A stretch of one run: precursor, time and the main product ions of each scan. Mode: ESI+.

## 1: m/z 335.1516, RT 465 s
140.985 299
149.060 260
170.997 206
174.988 347
177.020 274
185.018 227
205.016 188
317.180 999
318.183 254
333.150 192

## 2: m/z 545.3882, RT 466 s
201.159 21
301.216 25
317.181 583
318.187 119
319.179 26
335.190 999
336.193 204
337.210 23
353.198 39
507.100 21

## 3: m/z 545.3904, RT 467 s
295.175 23
317.180 882
318.183 135
319.190 24
335.144 24
335.189 999
336.196 215
339.182 38
353.199 50
358.198 26

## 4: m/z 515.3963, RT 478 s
149.011 229
167.024 272
223.050 898
231.144 462
313.206 417
331.217 999
350.260 766
350.758 197
387.241 478
405.251 303

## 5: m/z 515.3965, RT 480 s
112.028 332
131.000 394
149.011 484
223.049 934
313.206 597
331.217 999
350.257 439
350.754 409
387.240 894
405.253 396

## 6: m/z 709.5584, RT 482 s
184.073 152
185.079 23
353.266 999
354.270 203
355.276 33
361.203 23
365.124 35
377.264 47
379.281 992
380.287 196

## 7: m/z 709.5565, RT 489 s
184.076 32
337.168 32
353.266 375
354.269 76
355.274 23
379.283 999
380.285 273
381.289 24

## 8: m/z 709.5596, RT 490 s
184.074 58
335.152 27
337.169 59
339.169 30
353.266 384
354.274 84
379.283 999
380.286 244
427.324 22

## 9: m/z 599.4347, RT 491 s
241.106 20
319.195 333
320.201 86
321.226 20
337.205 999
338.211 215
339.204 29
355.217 262
357.248 24
506.364 21

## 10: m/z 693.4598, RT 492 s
189.008 176
211.024 133
225.043 131
239.060 135
335.152 280
337.103 368
337.167 999
338.169 178
339.164 306
355.195 183

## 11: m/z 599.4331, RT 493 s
319.193 221
320.198 65
321.224 48
335.175 28
337.205 999
338.210 251
339.210 44
340.159 25
355.216 222
597.370 26

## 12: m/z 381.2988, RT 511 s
130.999 295
170.998 410
174.991 579
176.988 283
181.053 292
185.012 495
189.008 999
195.068 278
199.026 480
203.022 292

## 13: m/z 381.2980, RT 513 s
153.020 315
161.011 290
170.995 344
174.990 845
185.011 739
187.009 300
189.005 999
191.002 305
199.026 519
203.022 499

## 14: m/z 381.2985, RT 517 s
131.002 446
161.012 377
170.993 431
174.991 583
185.012 729
189.007 968
191.001 367
199.026 361
203.021 678
381.298 999

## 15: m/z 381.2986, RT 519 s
161.013 346
167.036 395
170.994 409
174.990 763
185.013 918
189.005 999
191.001 386
199.026 589
203.022 641
381.297 514

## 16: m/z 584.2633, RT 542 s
184.079 49
211.087 35
227.113 32
269.108 28
285.123 30
286.133 112
299.139 999
300.147 138
301.152 42
467.245 28

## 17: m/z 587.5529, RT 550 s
125.001 55
133.968 50
168.063 53
278.089 67
299.145 162
365.143 58
479.000 86
482.748 58
527.262 51
587.551 999

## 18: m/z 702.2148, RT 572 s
167.058 265
223.064 408
225.045 431
285.012 251
299.063 611
355.073 999
356.071 304
359.030 618
371.106 270
429.092 292

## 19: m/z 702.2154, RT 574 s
223.066 503
225.041 256
285.008 235
299.063 874
355.071 999
356.076 332
357.074 315
359.030 584
360.027 237
371.105 253

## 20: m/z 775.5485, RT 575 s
115.075 120
117.089 98
175.136 97
184.075 999
233.174 159
331.208 111
389.249 198
447.293 170
633.577 90
738.508 106

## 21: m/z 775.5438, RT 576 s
115.075 152
117.091 257
157.122 190
175.132 360
184.074 999
331.208 144
447.291 191
505.335 174
563.374 208
631.573 141

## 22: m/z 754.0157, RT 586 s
87.046 257
117.100 191
184.074 999
417.243 519
418.255 240
475.280 236
533.336 423
534.347 234
591.371 241
707.458 391

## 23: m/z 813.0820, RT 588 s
115.075 149
117.094 232
184.073 999
233.173 209
447.289 284
505.336 167
563.381 234
621.431 228
737.509 160
795.545 156

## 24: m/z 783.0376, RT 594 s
157.120 98
175.132 127
184.074 999
359.202 120
417.248 152
476.297 120
533.318 164
591.370 214
649.425 113
707.464 97

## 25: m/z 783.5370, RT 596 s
87.046 148
157.125 58
184.074 999
234.175 43
261.171 78
417.256 51
533.330 53
591.382 47
649.412 53
707.453 71

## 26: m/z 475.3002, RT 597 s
147.117 85
189.009 68
199.170 169
251.046 999
252.052 193
285.245 74
307.109 755
308.110 100
363.171 399
364.176 103

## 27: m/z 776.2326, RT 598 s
223.066 507
225.042 217
285.009 275
299.062 582
300.061 222
355.072 999
356.072 435
359.028 480
360.030 211
371.102 446

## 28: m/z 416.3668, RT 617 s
119.088 69
122.075 82
123.080 64
150.067 261
151.077 999
152.078 143
177.091 81
191.106 308
263.097 66
416.362 147

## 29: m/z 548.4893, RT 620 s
153.090 52
217.219 59
227.200 999
228.203 131
242.900 71
285.241 59
295.126 58
494.009 56
504.916 54
509.050 59

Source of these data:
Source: Homo sapiens
Mass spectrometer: maXis
Method: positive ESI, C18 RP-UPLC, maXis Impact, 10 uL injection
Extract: methanol-water (4:1)
Clinical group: healthy
Material: breast milk
Repository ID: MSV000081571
